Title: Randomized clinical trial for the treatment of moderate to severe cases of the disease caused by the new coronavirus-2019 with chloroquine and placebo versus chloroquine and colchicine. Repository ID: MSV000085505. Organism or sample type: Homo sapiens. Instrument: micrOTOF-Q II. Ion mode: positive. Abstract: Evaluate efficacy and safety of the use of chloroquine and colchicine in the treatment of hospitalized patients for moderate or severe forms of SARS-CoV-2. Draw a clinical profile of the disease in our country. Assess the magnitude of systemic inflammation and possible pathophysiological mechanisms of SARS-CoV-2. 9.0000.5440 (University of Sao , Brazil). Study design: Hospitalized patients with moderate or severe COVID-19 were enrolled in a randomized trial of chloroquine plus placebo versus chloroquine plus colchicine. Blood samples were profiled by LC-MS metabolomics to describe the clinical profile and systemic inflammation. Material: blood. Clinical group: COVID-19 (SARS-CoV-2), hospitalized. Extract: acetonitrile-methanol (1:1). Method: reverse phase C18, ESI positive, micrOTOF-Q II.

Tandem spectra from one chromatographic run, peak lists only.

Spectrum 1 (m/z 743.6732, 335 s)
++++, above 50% of base peak: m/z 120.0832 / 396.0385
+++, 15-50%: m/z 737.6871 / 448.2036 / 522.2275 / 738.2974 / 398.0290 / 334.1501 / 129.0992 / 485.9775

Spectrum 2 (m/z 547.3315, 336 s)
++++, above 50% of base peak: m/z 346.0036
+++, 15-50%: m/z 531.2536 / 485.2433 / 459.2638 / 344.0253 / 133.0820 / 473.0442 / 504.0554 / 115.0701 / 377.9116

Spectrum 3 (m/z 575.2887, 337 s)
++++, above 50% of base peak: m/z 561.3118
+++, 15-50%: m/z 103.0356
++, 4-15%: m/z 515.2995 / 323.9926 / 295.1703 / 543.2985 / 279.1497 / 102.0462 / 367.2015 / 562.3155

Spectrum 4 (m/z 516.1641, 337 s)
++++, above 50% of base peak: m/z 340.1302
+++, 15-50%: m/z 322.1173 / 341.1224
++, 4-15%: m/z 108.0735 / 323.1243 / 91.0525 / 127.9533 / 109.0580 / 326.0482
+, below 4%: m/z 125.0991

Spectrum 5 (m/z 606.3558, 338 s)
++++, above 50% of base peak: m/z 591.3550
+++, 15-50%: m/z 592.3589
++, 4-15%: m/z 503.3001 / 309.1856 / 133.0810 / 327.1983 / 397.2414 / 547.3304 / 441.2696
+, below 4%: m/z 371.2276

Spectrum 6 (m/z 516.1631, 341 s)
++++, above 50% of base peak: m/z 340.1342 / 322.1151
+++, 15-50%: m/z 341.1260 / 297.0585 / 342.0845 / 325.0477
++, 4-15%: m/z 319.1463 / 302.0382 / 122.0375 / 325.2102

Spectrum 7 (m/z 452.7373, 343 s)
++++, above 50% of base peak: m/z 263.1423
+++, 15-50%: m/z 120.0771 / 350.1833 / 264.1355
++, 4-15%: m/z 409.2360 / 358.1503 / 348.1307 / 408.2380 / 112.0978 / 371.1855

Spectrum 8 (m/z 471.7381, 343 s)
++++, above 50% of base peak: m/z 110.0703
+++, 15-50%: m/z 324.1418 / 453.1801 / 296.1514
++, 4-15%: m/z 383.1803 / 288.1196 / 111.0663 / 132.1012 / 435.1794 / 297.1533

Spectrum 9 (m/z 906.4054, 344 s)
++++, above 50% of base peak: m/z 102.0516 / 526.8376 / 403.2173 / 456.2536 / 357.1830 / 874.7089 / 703.9803 / 795.1055 / 630.9994 / 688.1608

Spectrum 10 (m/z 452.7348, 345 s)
++++, above 50% of base peak: m/z 263.1392
+++, 15-50%: m/z 264.1474 / 120.0792 / 112.0804 / 350.1751 / 375.1670 / 408.2173
++, 4-15%: m/z 416.2168 / 274.1399 / 389.1898

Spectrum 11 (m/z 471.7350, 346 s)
++++, above 50% of base peak: m/z 110.0701
+++, 15-50%: m/z 324.1431 / 297.1611 / 453.1892 / 310.1243 / 288.1069
++, 4-15%: m/z 435.1774 / 132.0830 / 296.1469 / 340.6512

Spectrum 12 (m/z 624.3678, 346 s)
++++, above 50% of base peak: m/z 605.3359 / 622.3597
+++, 15-50%: m/z 606.3391 / 103.0355
++, 4-15%: m/z 607.3425 / 624.3730 / 133.0888 / 569.3220 / 587.3243 / 323.1764
